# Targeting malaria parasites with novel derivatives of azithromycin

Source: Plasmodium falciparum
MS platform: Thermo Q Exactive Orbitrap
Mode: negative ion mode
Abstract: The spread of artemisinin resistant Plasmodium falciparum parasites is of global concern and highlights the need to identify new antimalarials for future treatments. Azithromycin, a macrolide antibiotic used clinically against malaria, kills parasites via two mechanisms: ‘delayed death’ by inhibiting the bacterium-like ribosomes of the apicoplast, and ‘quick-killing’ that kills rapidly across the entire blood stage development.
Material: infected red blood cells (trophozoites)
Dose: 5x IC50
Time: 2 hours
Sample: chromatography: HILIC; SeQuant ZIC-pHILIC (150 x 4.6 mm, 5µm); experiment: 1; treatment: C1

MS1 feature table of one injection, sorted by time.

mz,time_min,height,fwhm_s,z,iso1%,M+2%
242.115,16.37,1.0e5,12,-,-,-
125.900,16.37,9.9e4,116,-,-,-
566.788,16.37,9.7e4,18,-,-,-
730.735,16.37,8.6e4,11,1,48,-
468.811,16.37,7.2e4,23,-,-,-
98.967,16.37,6.7e4,38,-,-,-
575.780,16.37,4.6e4,15,-,-,-
216.136,16.37,4.6e4,15,-,-,-
298.081,16.37,4.3e4,8,-,-,-
706.731,16.37,3.6e4,3,-,-,-
232.130,16.38,2.4e5,16,1,6,-
684.746,16.38,1.7e5,15,-,-,-
139.976,16.38,1.4e5,9,-,-,-
450.838,16.38,1.3e5,31,-,-,-
360.141,16.38,1.1e5,13,-,-,-
632.757,16.38,7.4e4,13,1,51,-
820.681,16.38,6.9e4,15,-,-,-
651.736,16.38,5.7e4,13,-,-,-
880.701,16.38,4.6e4,12,-,-,-
673.756,16.38,4.3e4,18,-,-,-
749.712,16.38,3.8e4,11,1,75,-
670.713,16.38,3.8e4,10,-,-,-
681.746,16.40,8.9e4,13,1,55,-
239.017,16.40,4.6e4,14,-,-,-
621.724,16.40,4.0e4,17,-,-,-
143.035,16.40,4.0e4,19,-,-,-
898.678,16.40,4.0e4,8,-,-,-
869.710,16.40,3.7e4,6,-,-,-
586.771,16.42,1.4e5,21,-,-,-
583.768,16.42,5.1e4,13,-,-,-
838.655,16.42,5.0e4,14,-,-,-
738.678,16.43,1.8e5,19,-,-,-
230.991,16.43,1.5e5,11,-,-,-
553.757,16.43,4.8e4,18,-,-,-
722.700,16.45,8.9e4,18,-,-,-
740.679,16.45,7.6e4,16,-,-,-
874.610,16.45,5.8e4,15,-,-,-
594.758,16.45,4.6e4,16,-,-,-
643.747,16.45,3.6e4,6,-,-,-
776.634,16.47,1.3e5,21,-,-,-
604.744,16.47,8.0e4,21,-,-,-
778.633,16.47,5.4e4,21,-,-,-
408.791,16.47,4.4e4,35,-,-,-
534.779,16.47,3.8e4,16,-,-,-
252.040,16.47,3.8e4,15,-,-,-
719.701,16.47,3.7e4,13,-,-,-
270.859,16.48,1.2e5,59,-,-,-
572.735,16.48,4.6e4,16,-,-,-
546.769,16.48,3.6e4,9,-,-,-
624.727,16.50,1.3e5,22,-,-,-
496.782,16.50,6.1e4,18,-,-,-
523.746,16.50,4.6e4,18,-,-,-
564.747,16.50,4.2e4,21,-,-,-
640.701,16.51,2.4e5,22,1,11,40
352.862,16.51,1.4e5,37,-,-,-
370.834,16.51,6.9e4,37,-,-,-
545.770,16.51,4.2e4,18,-,-,-
632.712,16.51,3.8e4,10,-,-,-
526.751,16.53,1.1e5,33,-,-,-
117.963,16.53,3.8e4,47,-,-,-
613.736,16.53,3.6e4,17,-,-,-
912.566,16.53,3.5e4,12,-,-,-
515.759,16.55,4.6e4,20,1,51,-
274.141,16.56,1.3e5,17,-,-,-
488.795,16.56,1.2e5,25,-,-,-
662.681,16.56,9.6e4,28,-,-,-
680.657,16.56,5.8e4,24,-,-,-
591.713,16.56,4.1e4,11,-,-,-
798.616,16.56,4.0e4,15,-,-,-
583.725,16.56,3.8e4,14,1,61,-
446.749,16.56,3.4e4,29,-,-,-
542.724,16.58,2.1e5,26,-,-,-
203.067,16.58,1.1e5,14,-,-,-
582.677,16.58,5.5e4,13,-,-,-
182.010,16.58,4.6e4,236,-,-,-
814.591,16.58,4.5e4,21,-,-,-
96.980,16.58,4.2e4,9,-,-,-
534.737,16.58,3.9e4,16,-,-,-
702.634,16.58,3.8e4,23,-,-,-
455.780,16.58,3.8e4,7,-,-,-
388.781,16.58,3.8e4,36,-,-,-
852.546,16.58,3.6e4,7,-,-,-
664.679,16.58,3.5e4,26,-,-,-
406.792,16.60,2.6e5,39,-,-,-
444.747,16.60,1.6e5,35,-,-,-
678.658,16.60,1.3e5,28,-,-,-
564.707,16.60,1.1e5,32,-,-,-
390.818,16.60,1.1e5,98,-,-,-
310.813,16.60,8.3e4,58,-,-,-
133.023,16.60,8.1e4,12,-,-,-
700.635,16.60,6.2e4,29,-,-,-
718.611,16.60,5.6e4,29,-,-,-
544.723,16.60,5.5e4,18,1,51,-
237.125,16.60,4.1e4,233,-,-,-
323.138,16.60,3.8e4,28,-,-,-
792.523,16.60,3.7e4,22,-,-,-
439.097,16.60,3.5e4,16,-,-,-
580.680,16.61,1.5e5,31,-,-,-
716.614,16.63,9.6e4,26,-,-,-
254.846,16.63,7.7e4,40,-,-,-
